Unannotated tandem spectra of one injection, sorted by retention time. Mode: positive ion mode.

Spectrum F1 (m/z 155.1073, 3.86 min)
mz,intensity
85.066,55
93.066,46
95.085,80
109.070,55
109.102,45
119.087,41
124.045,25
131.973,49
136.051,35
137.043,48
137.103,96
138.062,32
155.105,100

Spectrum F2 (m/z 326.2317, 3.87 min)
mz,intensity
76.040,71
85.063,60
95.050,76
153.049,71
165.123,61
175.120,72
191.139,56
215.177,63
217.076,62
218.828,73
233.081,60
233.157,100
235.131,67
240.156,56
254.179,71
267.261,71
269.117,59
289.195,71
290.184,58
304.081,57
308.224,99
309.073,66

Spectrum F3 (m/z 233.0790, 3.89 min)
mz,intensity
107.082,13
123.082,9
133.099,20
141.091,20
151.075,13
153.079,16
155.040,19
155.065,12
155.110,13
161.993,17
173.082,9
173.118,9
189.108,14
197.123,12
209.105,13
215.123,28
215.152,17
217.113,19
217.141,15
220.083,19
220.118,16
233.077,100

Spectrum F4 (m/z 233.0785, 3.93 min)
mz,intensity
111.045,20
141.094,20
151.083,16
163.050,13
169.082,20
173.079,14
174.080,20
180.138,15
187.093,19
189.094,16
197.117,16
197.150,20
198.117,16
206.049,15
215.121,16
216.128,16
217.109,22
217.138,28
222.111,19
229.089,14
230.077,21
233.076,100

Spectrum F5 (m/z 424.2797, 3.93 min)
mz,intensity
120.086,52
135.083,56
139.073,53
161.089,49
177.112,55
181.097,57
212.042,49
221.116,48
225.110,51
231.118,60
265.098,49
278.316,48
299.151,48
306.217,54
321.123,70
364.205,48
373.210,47
378.270,72
379.248,47
414.770,65
422.250,61
424.278,100

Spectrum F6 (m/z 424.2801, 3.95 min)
mz,intensity
87.045,23
102.069,23
109.027,19
111.083,23
124.081,19
165.102,21
183.098,19
201.150,23
203.156,21
213.114,25
217.094,21
231.108,28
265.166,22
281.132,28
349.214,21
356.124,21
375.144,22
378.271,35
387.202,24
399.162,20
411.356,27
424.278,100

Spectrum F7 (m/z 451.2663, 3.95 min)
mz,intensity
101.059,47
117.132,56
167.073,45
175.094,50
184.087,50
185.054,45
193.101,50
195.187,52
227.125,45
252.211,51
271.071,47
297.167,49
318.681,46
331.114,50
342.732,65
371.116,48
396.252,46
418.121,50
431.234,66
434.274,47
449.257,67
451.269,100

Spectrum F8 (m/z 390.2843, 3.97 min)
mz,intensity
91.057,40
107.084,42
113.059,38
135.111,36
153.092,42
162.142,45
167.039,37
189.119,46
196.077,45
217.143,77
223.173,42
225.146,53
279.232,55
308.280,36
333.241,38
336.285,40
354.265,100
358.172,37
358.240,35
364.976,41
372.284,62
373.228,39

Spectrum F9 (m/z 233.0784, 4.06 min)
mz,intensity
129.052,24
141.089,23
151.071,23
155.065,20
169.085,19
173.078,26
174.067,25
190.952,15
197.114,29
202.124,32
205.140,29
211.027,30
211.082,25
215.124,23
215.188,23
216.102,18
216.152,34
217.104,33
217.140,18
218.111,22
231.097,20
233.079,100

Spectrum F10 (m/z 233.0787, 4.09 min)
mz,intensity
124.977,38
131.000,37
151.083,36
155.073,44
169.147,47
170.144,38
170.204,18
171.040,28
186.113,52
192.077,62
197.116,47
207.066,30
210.109,56
212.212,43
214.151,28
215.798,35
217.094,31
217.141,53
218.103,33
233.077,100

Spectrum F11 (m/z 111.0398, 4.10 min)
mz,intensity
79.018,81
87.003,74
88.023,100
88.085,41
97.026,75

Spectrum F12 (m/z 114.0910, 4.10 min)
mz,intensity
79.056,7
84.034,13
114.093,100

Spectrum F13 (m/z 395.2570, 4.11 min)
mz,intensity
115.025,8
125.099,10
137.094,7
138.125,8
139.112,7
161.131,7
203.112,7
204.130,9
207.097,7
210.126,8
212.201,100
213.206,22
217.161,8
225.116,10
261.112,7
277.150,7
319.128,10
327.208,7
329.109,7
341.214,9
359.246,9
395.257,33

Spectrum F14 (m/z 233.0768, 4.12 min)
mz,intensity
91.056,43
111.045,36
146.041,35
155.068,28
156.072,47
181.086,34
187.107,40
211.061,31
215.124,28
217.108,30
218.158,34
233.079,100

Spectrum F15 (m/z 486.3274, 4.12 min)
mz,intensity
87.043,43
93.072,46
121.042,41
135.120,58
144.061,52
146.115,53
147.117,45
197.116,42
212.207,41
215.139,40
221.157,61
254.147,66
255.188,41
261.125,49
265.150,43
271.090,43
290.078,48
330.167,47
431.209,50
451.269,48
484.290,83
486.330,100

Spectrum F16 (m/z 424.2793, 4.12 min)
mz,intensity
95.058,49
107.084,42
139.047,47
155.105,43
156.074,46
169.098,43
172.108,49
177.064,44
183.077,43
183.104,49
195.114,40
201.060,42
229.104,44
229.194,53
235.082,43
239.190,43
289.138,46
297.177,43
376.265,44
379.272,41
407.201,40
424.280,100

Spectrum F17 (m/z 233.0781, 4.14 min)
mz,intensity
117.070,32
139.838,31
150.937,32
155.077,21
161.212,33
169.119,23
193.892,31
197.158,24
215.132,36
217.106,22
221.081,19
231.169,30
233.079,100

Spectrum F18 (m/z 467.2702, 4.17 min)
mz,intensity
115.110,46
121.039,36
125.094,85
139.112,44
161.968,56
191.068,41
195.134,54
211.138,38
224.112,39
229.161,37
233.074,47
244.116,52
251.124,45
287.069,37
317.907,37
323.153,42
421.265,37
448.305,48
449.263,100
450.282,40
465.210,37
465.251,44

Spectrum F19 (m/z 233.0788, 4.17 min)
mz,intensity
91.052,45
117.071,67
129.070,48
148.972,45
152.079,43
153.074,30
155.080,80
155.115,61
170.095,56
178.073,36
191.086,92
202.073,47
203.085,73
203.758,31
204.096,38
205.095,65
214.163,58
215.019,62
215.182,47
217.114,51
226.089,41
233.079,100

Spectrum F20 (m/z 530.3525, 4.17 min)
mz,intensity
87.038,68
95.052,51
129.075,50
154.067,60
167.069,44
183.098,97
215.066,45
278.188,100
285.146,68
288.158,50
345.200,59
359.199,58
384.142,50
420.229,60
432.279,50
470.153,47
488.287,61
497.311,46
519.000,98
527.211,44
528.188,77
530.354,56

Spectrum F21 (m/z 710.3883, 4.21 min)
mz,intensity
156.084,5
177.106,6
191.078,8
216.991,5
233.135,17
274.110,6
278.191,100
279.195,34
280.198,8
281.035,5
300.135,5
313.147,6
334.178,5
397.127,5
411.223,5
464.189,6
493.144,5
531.286,5
583.169,5
616.048,5
639.281,5
708.276,5

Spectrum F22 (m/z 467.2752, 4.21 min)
mz,intensity
109.027,20
121.037,18
140.052,18
144.092,17
151.112,19
173.113,17
177.112,16
190.121,18
236.080,22
244.073,19
245.139,21
266.145,18
271.061,18
281.179,17
286.184,24
315.195,19
335.240,18
397.670,18
435.268,23
439.155,17
449.262,36
467.278,100

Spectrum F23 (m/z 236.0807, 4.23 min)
mz,intensity
89.062,35
123.119,23
140.999,19
141.018,29
145.012,16
151.117,15
155.071,36
163.029,38
167.003,19
169.184,21
187.022,19
192.091,20
197.099,19
209.068,23
211.845,36
214.070,25
219.120,15
221.028,19
236.082,100

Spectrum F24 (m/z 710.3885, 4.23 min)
mz,intensity
233.132,14
234.132,8
236.168,8
249.064,10
267.024,9
275.125,9
277.143,11
278.190,100
279.191,28
280.195,10
281.082,8
284.110,8
317.178,8
351.104,10
363.053,8
395.204,8
539.303,8
556.177,8
559.323,8
636.886,8
707.430,8
708.467,8

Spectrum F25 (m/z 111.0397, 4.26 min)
mz,intensity
87.014,5
88.024,30
99.012,100
99.951,9
111.041,31

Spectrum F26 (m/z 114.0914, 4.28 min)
mz,intensity
82.540,22
114.091,100

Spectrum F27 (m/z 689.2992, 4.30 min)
mz,intensity
91.058,12
102.063,10
184.074,9
231.073,9
235.167,9
254.144,11
278.180,10
293.175,11
306.182,10
316.039,9
321.754,11
353.297,10
355.180,10
368.219,11
372.266,13
453.222,11
465.235,10
519.227,9
537.209,10
542.697,9
679.156,13
689.297,100

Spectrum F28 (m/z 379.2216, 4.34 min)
mz,intensity
99.045,66
109.103,69
119.083,65
121.041,80
121.103,83
135.116,69
139.054,64
139.117,93
167.075,86
167.106,90
171.097,60
191.073,100
192.110,55
255.102,65
257.138,57
274.133,62
276.164,65
315.170,53
325.201,72
326.238,58
361.219,59
376.798,64

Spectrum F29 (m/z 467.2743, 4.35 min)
mz,intensity
83.051,20
150.063,18
163.055,21
171.079,18
175.112,18
195.098,17
217.085,21
219.134,19
225.161,19
260.156,22
275.161,22
320.112,20
421.220,18
422.919,27
430.293,23
431.263,29
436.198,22
449.261,28
450.273,31
465.205,20
465.244,32
467.271,100

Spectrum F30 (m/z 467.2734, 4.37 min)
mz,intensity
95.087,28
119.086,29
121.041,31
139.117,32
153.059,28
161.141,30
190.107,33
193.087,30
218.064,27
229.137,31
248.243,33
253.178,29
266.141,28
323.125,28
351.182,38
433.259,32
449.267,34
450.277,28
453.747,29
465.246,31
465.288,84
467.274,100

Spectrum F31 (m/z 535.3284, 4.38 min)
mz,intensity
125.102,40
133.093,41
152.087,50
175.099,37
187.112,36
188.111,38
209.116,63
221.131,36
233.099,38
243.148,48
251.208,38
283.162,48
295.152,44
309.171,40
322.125,40
360.153,42
363.125,42
419.255,38
471.279,40
520.024,40
533.302,66
535.328,100

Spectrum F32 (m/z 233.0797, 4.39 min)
mz,intensity
85.079,34
95.087,23
105.067,14
122.070,12
153.089,30
189.171,41
193.076,26
199.134,24
201.926,17
207.066,24
217.103,26
217.141,11
230.973,29
233.083,100

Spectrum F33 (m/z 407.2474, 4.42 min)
mz,intensity
123.082,34
135.127,31
200.773,40
207.103,43
231.109,49
233.160,46
235.085,33
237.187,40
245.102,45
261.145,47
271.094,49
275.131,37
306.155,41
334.330,40
336.180,32
353.235,40
371.231,35
384.902,46
389.212,38
405.225,40
405.262,34
407.250,100

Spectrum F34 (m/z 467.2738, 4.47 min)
mz,intensity
83.051,18
107.088,20
121.039,32
123.040,21
125.095,20
140.052,21
144.054,20
149.093,18
153.091,23
160.086,17
173.082,19
198.117,17
266.112,18
339.211,18
388.248,19
398.158,19
423.172,19
445.157,17
449.176,18
449.267,31
465.256,21
467.270,100

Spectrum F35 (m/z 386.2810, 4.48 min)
mz,intensity
111.072,13
135.113,13
136.084,24
180.079,15
182.091,43
192.076,13
214.186,14
216.153,12
230.164,12
236.104,14
250.160,12
262.154,13
281.175,13
291.187,12
326.679,12
343.177,12
343.269,12
351.219,28
352.242,12
357.183,13
368.270,15
386.282,100

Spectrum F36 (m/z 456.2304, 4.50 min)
mz,intensity
76.081,64
93.072,85
95.050,80
115.078,88
123.042,64
164.115,83
173.040,68
177.087,72
207.137,98
223.143,62
227.173,77
235.143,74
263.127,70
283.142,62
306.186,78
309.744,73
319.178,70
359.147,69
362.697,69
369.219,68
409.234,100
419.247,64

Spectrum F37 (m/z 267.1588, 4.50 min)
mz,intensity
81.070,20
121.098,53
135.076,31
139.131,58
147.117,44
157.124,44
161.136,68
167.108,55
179.144,30
183.785,43
191.090,49
206.094,63
231.130,37
243.126,50
249.142,33
251.145,47
253.153,29
267.161,100

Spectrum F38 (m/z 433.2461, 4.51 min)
mz,intensity
125.095,49
127.075,54
132.055,61
144.061,56
153.091,53
154.074,59
177.091,50
179.107,56
219.061,50
227.129,61
250.151,54
275.145,49
293.147,65
293.209,100
295.156,57
373.187,52
382.224,52
384.298,53
400.725,54
415.226,75
431.202,80
431.366,51

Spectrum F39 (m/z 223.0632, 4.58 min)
mz,intensity
99.041,42
99.079,47
105.035,36
111.054,42
139.112,40
147.124,49
165.125,31
177.975,35
181.118,41
191.002,35
196.975,39
200.970,28
202.107,50
205.087,43
205.162,39
207.032,35
207.135,89
208.031,50
209.016,43
211.012,38
211.061,58
223.064,100

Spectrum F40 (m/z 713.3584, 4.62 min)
mz,intensity
127.041,18
135.030,30
145.051,12
149.135,14
193.084,13
210.112,15
221.137,13
237.222,20
243.051,12
261.061,100
262.064,16
266.959,12
279.074,12
311.051,13
375.109,14
405.103,20
423.115,27
424.115,19
425.199,11
441.123,58
442.131,23
605.999,17

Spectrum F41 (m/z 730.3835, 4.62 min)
mz,intensity
101.093,15
127.038,16
135.028,55
145.048,31
161.093,17
163.061,17
167.075,14
207.052,16
243.053,20
245.039,17
261.063,100
263.066,23
279.069,25
380.248,15
405.102,18
408.213,17
423.118,16
439.280,16
441.122,63
443.134,15
664.378,19
727.404,16

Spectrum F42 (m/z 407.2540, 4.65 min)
mz,intensity
97.102,25
99.041,23
119.085,18
139.050,39
141.089,19
151.108,19
155.068,25
175.078,18
187.150,20
197.032,18
228.124,18
239.129,23
243.120,18
283.105,17
293.210,23
323.196,18
341.199,22
351.894,20
389.149,19
389.251,18
405.255,21
407.250,100

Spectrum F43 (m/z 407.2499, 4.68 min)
mz,intensity
93.068,50
111.045,51
112.085,52
121.039,53
127.073,58
156.042,50
163.144,50
168.032,45
183.136,46
197.113,43
233.029,49
243.155,48
264.125,56
285.123,50
323.118,52
346.792,54
371.223,46
387.179,50
389.241,65
405.228,100
405.269,44
407.252,50

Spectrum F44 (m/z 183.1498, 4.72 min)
mz,intensity
84.956,33
118.042,40
130.968,21
139.073,42
146.046,53
154.062,42
155.045,38
155.105,29
156.138,18
157.144,29
159.972,49
165.095,40
165.128,33
167.103,33
177.989,51
183.149,100

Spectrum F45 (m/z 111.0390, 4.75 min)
mz,intensity
79.015,100
82.063,30
100.033,89
102.033,40

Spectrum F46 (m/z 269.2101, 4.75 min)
mz,intensity
95.050,38
121.109,36
135.079,35
159.021,39
171.050,39
177.077,38
181.153,32
189.168,36
192.131,34
194.124,31
203.937,41
215.179,32
217.261,33
232.198,36
240.233,39
243.036,32
247.958,38
249.142,38
251.199,100
253.175,32
257.119,81
259.128,46

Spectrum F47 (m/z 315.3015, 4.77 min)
mz,intensity
95.046,21
101.057,19
102.053,19
102.089,21
105.033,16
105.071,21
112.894,15
123.104,13
149.057,29
189.141,19
214.255,48
215.265,16
227.209,15
231.088,16
251.205,20
256.116,15
279.249,17
282.170,24
291.166,16
292.205,21
293.115,19
315.298,100

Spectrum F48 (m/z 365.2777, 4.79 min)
mz,intensity
103.080,17
110.075,17
123.069,15
126.050,16
134.841,14
135.081,16
149.135,14
180.077,14
185.040,16
187.104,16
211.136,14
240.234,16
257.068,18
262.211,55
281.132,14
301.066,15
307.275,40
313.672,17
326.169,21
336.675,16
347.316,15
365.281,100

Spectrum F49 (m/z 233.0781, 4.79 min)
mz,intensity
91.050,8
123.078,38
127.073,41
137.101,34
173.082,38
174.127,41
197.152,31
200.128,41
207.080,58
217.109,73
217.155,32
233.078,100

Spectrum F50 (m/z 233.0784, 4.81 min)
mz,intensity
124.045,27
137.099,19
168.079,22
173.084,16
174.095,27
179.109,19
181.129,8
189.102,21
190.966,16
199.142,21
215.118,23
217.107,22
217.135,5
223.119,28
233.077,100

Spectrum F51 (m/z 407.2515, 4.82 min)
mz,intensity
93.068,20
125.093,21
137.133,21
139.050,100
162.102,26
173.131,26
197.996,31
212.149,22
234.022,30
245.117,25
251.148,27
263.092,28
265.098,20
283.095,24
288.314,21
323.178,25
353.312,22
362.250,22
373.233,23
391.226,20
405.226,28
407.256,99

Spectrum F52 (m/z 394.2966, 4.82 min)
mz,intensity
116.074,50
121.039,52
121.101,44
122.072,42
125.095,44
149.127,58
173.121,42
178.087,46
179.112,52
181.124,44
191.106,40
199.153,49
201.167,41
203.137,58
243.154,41
274.156,46
316.969,46
357.239,54
359.256,41
377.265,52
379.244,41
394.297,100

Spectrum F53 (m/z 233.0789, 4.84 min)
mz,intensity
95.048,25
95.085,29
111.049,31
113.961,12
168.079,10
173.082,30
193.082,19
200.128,26
205.014,38
206.980,21
215.139,20
217.106,18
230.053,28
233.082,100

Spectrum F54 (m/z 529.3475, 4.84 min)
mz,intensity
97.102,30
99.041,27
125.093,25
127.039,25
153.098,28
197.125,27
207.134,25
209.154,23
222.137,27
224.797,31
302.185,26
329.034,33
357.217,23
375.260,25
404.486,31
440.210,23
458.255,23
477.319,36
512.346,37
527.325,41
527.832,30
529.352,100

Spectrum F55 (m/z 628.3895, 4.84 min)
mz,intensity
127.057,33
145.054,51
163.059,38
171.135,35
177.111,33
210.158,34
227.068,34
228.169,34
233.225,46
240.138,38
260.163,39
269.248,100
287.256,44
309.111,33
347.248,35
348.163,32
369.154,33
383.176,38
407.209,33
449.311,33
590.329,36
625.350,45

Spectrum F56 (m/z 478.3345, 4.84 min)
mz,intensity
124.041,29
127.047,38
140.066,52
147.136,37
166.085,33
175.146,33
204.087,31
205.093,33
265.134,55
272.201,32
279.305,34
301.097,30
312.065,30
364.284,31
384.680,35
397.341,30
414.264,34
424.303,36
442.310,42
460.327,61
476.277,32
478.337,100

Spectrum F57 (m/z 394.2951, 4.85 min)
mz,intensity
83.090,38
104.072,36
127.113,27
131.086,28
133.092,26
151.110,31
153.091,30
165.115,30
180.998,27
189.127,30
195.128,31
212.007,30
219.140,32
233.154,37
249.117,33
301.204,30
329.254,31
343.675,29
374.182,38
375.221,35
375.268,27
394.292,100

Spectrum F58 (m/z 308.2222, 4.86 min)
mz,intensity
81.075,4
111.083,7
121.125,4
124.114,4
130.082,4
137.099,4
138.045,4
142.084,4
147.086,4
176.013,4
187.146,4
202.014,4
218.112,5
222.182,4
238.082,4
239.075,4
253.311,4
273.189,4
278.210,4
289.216,4
302.320,5
308.224,100

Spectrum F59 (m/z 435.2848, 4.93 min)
mz,intensity
109.101,31
121.040,57
127.111,29
139.049,54
153.130,30
177.178,28
242.135,35
245.111,34
247.141,30
254.247,31
259.118,34
285.180,39
299.175,35
348.197,35
353.092,29
376.234,30
393.175,33
401.279,33
433.263,51
433.274,32
433.290,32
435.284,100

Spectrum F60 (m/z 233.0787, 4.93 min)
mz,intensity
125.097,21
149.135,28
151.073,24
155.110,23
169.160,21
192.077,24
233.078,100

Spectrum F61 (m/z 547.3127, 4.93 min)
mz,intensity
125.099,56
144.964,45
198.055,45
227.122,46
228.134,57
254.055,44
303.150,49
305.153,47
309.213,48
322.125,56
349.232,45
359.212,45
391.187,45
397.224,53
429.259,47
508.721,53
511.291,63
515.275,60
523.011,50
529.300,100
545.269,69
545.312,47

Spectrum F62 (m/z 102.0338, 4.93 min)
mz,intensity
84.960,29
88.026,100
97.027,49

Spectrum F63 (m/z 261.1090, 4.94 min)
mz,intensity
90.976,26
101.059,22
127.149,22
133.101,20
139.061,25
184.095,17
197.094,17
208.143,26
225.149,23
227.164,18
261.108,100

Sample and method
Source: Homo sapiens
MS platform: maXis
Study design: Skin swabs from a single volunteer were collected at psoriasis lesions and at nearby healthy skin to compare skin metabolites. The design is a pilot observational comparison of lesional versus healthy skin, with blanks and empty swabs.
Material: skin swab
Method: C18 reverse phase, ESI positive, maXis
Extract: ethanol-water (1:1)
Clinical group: healthy
Project: Metabolites of psoriasis vs healthy skin Pilot study
